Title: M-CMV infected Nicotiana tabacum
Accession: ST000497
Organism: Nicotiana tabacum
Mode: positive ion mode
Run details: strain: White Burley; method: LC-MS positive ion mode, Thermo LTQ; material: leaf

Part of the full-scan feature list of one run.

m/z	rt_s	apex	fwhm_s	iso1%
657.4	309	1.2e5	2	41
234.0	309	1.0e5	2	-
612.3	310	7.9e4	2	-
640.2	310	1.1e6	2	23
645.5	310	1.0e6	2	28
639.5	310	1.1e5	3	-
275.2	310	8.1e4	3	-
328.2	311	9.7e4	3	-
86.8	312	4.6e5	70	-
326.2	312	7.5e4	3	-
244.1	313	4.7e5	3	14
687.5	313	2.8e5	2	37
682.3	313	1.1e5	3	-
249.2	313	9.4e4	3	-
659.5	313	1.5e6	2	33
727.1	313	1.1e5	2	36
654.3	314	1.7e6	2	32
653.7	314	3.5e5	2	-
457.1	314	7.6e4	2	19
378.0	314	1.1e5	4	29
324.5	315	8.2e6	2	20
323.6	315	1.3e6	2	-
346.4	315	1.2e6	2	24
647.3	315	6.6e5	2	-
669.5	315	4.5e5	2	-
377.5	315	2.3e5	2	-
345.4	315	2.2e5	3	-
668.6	315	2.1e5	2	-
322.5	315	1.6e5	2	-
683.2	315	1.2e5	2	41
376.3	315	8.5e4	2	-
296.2	315	1.9e5	2	26
235.2	315	1.2e5	2	-
696.3	316	1.0e5	2	-
340.3	316	3.4e5	2	26
701.5	316	2.8e5	2	36
671.6	316	1.1e5	2	28
666.3	316	8.8e4	2	41
249.3	317	1.4e5	2	24
355.1	317	9.2e4	4	37
697.1	317	1.4e5	3	47
675.5	317	9.3e4	4	50
360.1	318	1.1e6	2	22
338.4	318	6.2e5	4	28
365.3	318	5.3e5	1	25
359.6	318	1.6e5	3	-
706.9	318	1.6e5	1	21
287.3	319	1.2e5	2	-
279.1	319	5.4e6	3	18
579.0	319	1.5e6	2	31
301.2	319	1.3e6	3	16
573.6	319	8.5e5	2	22
572.5	319	3.6e5	2	-
509.5	319	1.3e5	2	43
297.0	319	8.0e4	3	-
578.4	320	2.5e5	2	-
504.1	320	1.9e5	2	27
289.2	320	1.0e5	2	-
294.6	320	7.4e4	3	-
399.3	321	1.6e5	2	17
404.2	323	1.9e5	2	29
409.5	323	1.1e5	3	32
699.6	324	2.4e5	2	-
694.4	324	9.2e4	3	49
310.3	324	8.0e4	2	-
95.5	324	1.1e5	11	-
880.1	324	1.0e5	2	39
289.2	325	3.2e6	2	29
635.2	325	1.5e6	2	27
329.4	325	1.2e6	2	24
271.3	325	8.9e5	2	26
303.3	325	2.9e5	2	-
559.6	325	2.2e5	2	46
324.0	325	2.1e6	2	19
634.6	325	2.0e5	2	-
629.6	325	8.9e4	1	-
304.1	326	1.3e6	1	20
309.3	326	1.9e5	2	28
287.1	326	1.1e5	2	-
300.2	326	7.3e4	2	-
937.8	327	1.8e6	3	53
932.4	327	5.2e5	5	55
268.2	328	8.3e4	2	-
316.2	329	1.3e5	2	-
289.3	329	1.3e6	1	24
306.1	329	8.0e5	2	23
635.4	329	7.0e5	2	43
329.4	329	6.3e5	2	25
271.3	329	5.5e5	2	24
634.7	329	1.8e5	2	-
305.5	329	1.3e5	2	-
559.6	329	1.2e5	1	-
324.2	329	1.8e5	2	-
323.4	329	1.4e5	2	-
793.8	329	7.6e4	6	-
794.4	330	4.3e5	4	39
799.8	331	8.3e5	3	47
318.2	331	8.4e4	5	-
379.2	331	2.9e5	2	27
423.3	332	9.6e4	3	23
324.3	332	9.0e4	2	-
758.7	333	1.0e5	3	57
763.8	333	7.8e4	3	-
769.7	333	7.2e5	3	50
764.4	333	4.1e5	2	48
963.8	334	8.9e4	5	55
758.2	335	7.6e4	3	-
332.2	336	1.5e5	2	23
721.8	337	8.2e4	12	-
893.7	337	2.1e5	10	52
871.7	339	8.2e5	15	62
885.7	339	1.3e5	15	-
954.5	339	2.4e5	3	75
959.8	339	1.0e6	3	53
444.3	339	2.8e5	3	27
95.6	339	1.0e5	5	-
873.8	340	1.7e5	13	31
699.7	340	1.5e5	15	-
887.7	340	7.8e4	13	-
536.2	340	2.1e5	3	52
538.2	340	8.9e4	3	36
886.7	340	8.0e4	15	-
907.7	341	9.5e4	15	-
951.9	343	1.3e5	3	45
306.1	343	1.8e5	2	15
684.2	344	1.6e5	4	57
686.2	344	7.9e4	3	48
630.4	346	1.1e5	3	50
348.2	347	6.3e5	2	19
353.4	347	3.9e5	3	22
682.9	347	3.2e5	2	-
778.7	350	2.8e5	3	54
756.7	350	4.1e5	3	44
782.7	351	3.4e5	4	46
771.8	352	9.2e4	3	55
804.7	352	1.8e5	4	53
775.8	353	1.7e5	5	50
96.1	354	3.1e5	9	-
663.6	358	1.8e5	4	48
680.2	358	2.3e5	3	57
939.8	359	6.8e5	4	50
934.4	359	1.9e5	5	58
797.8	360	9.7e5	4	45
792.4	360	7.5e5	3	47
391.2	360	3.2e5	2	20
791.7	361	1.2e5	4	-
770.4	361	3.7e5	4	47
388.1	361	1.4e5	2	-
714.5	362	2.8e5	4	46
376.2	362	7.1e5	2	20
739.0	362	4.5e5	2	-
381.5	362	3.3e5	2	24
796.4	363	3.3e5	4	-
775.8	364	1.1e6	4	47
700.6	364	2.4e5	7	-
801.8	364	2.4e6	3	44
908.4	364	8.6e4	4	50
705.8	365	8.6e4	3	42
965.8	365	3.4e5	3	54
736.8	366	5.1e5	4	46
412.0	366	4.9e5	3	27
809.8	366	1.8e5	3	-
811.2	367	5.3e6	2	50
417.5	367	7.8e5	3	23
826.6	367	1.9e5	2	49
409.9	367	1.6e5	2	-
408.6	367	7.7e4	3	-
395.3	367	6.0e6	2	25
807.0	367	1.9e6	2	24
411.6	367	1.1e6	2	-
810.5	367	8.8e5	2	-
714.4	367	2.1e5	3	38
611.4	368	1.5e5	4	56
610.4	369	2.3e5	4	-
960.5	369	1.1e5	4	66
608.5	370	1.9e5	4	59
967.9	370	8.8e4	5	45
701.6	371	1.8e5	9	-
699.9	373	1.4e5	9	-
594.3	373	9.5e4	3	41
903.9	375	7.5e4	11	60
700.6	375	3.6e5	10	-
906.1	375	1.0e5	10	-
160.9	376	1.3e5	16	-
780.7	377	1.8e5	3	51
186.8	377	1.3e5	5	-
880.2	378	1.3e5	11	46
879.7	378	7.9e4	3	-
198.9	379	1.1e5	19	-
95.4	379	2.3e5	1	-
96.7	380	3.0e6	16	4
93.0	380	9.1e4	13	-
95.5	382	1.9e5	3	-
96.1	384	8.0e5	16	-
105.9	384	8.1e4	23	-
195.8	385	3.2e5	22	20
198.0	387	1.1e5	34	-
115.9	389	1.6e5	19	-
304.1	393	9.0e4	56	-
95.9	396	2.8e5	7	-
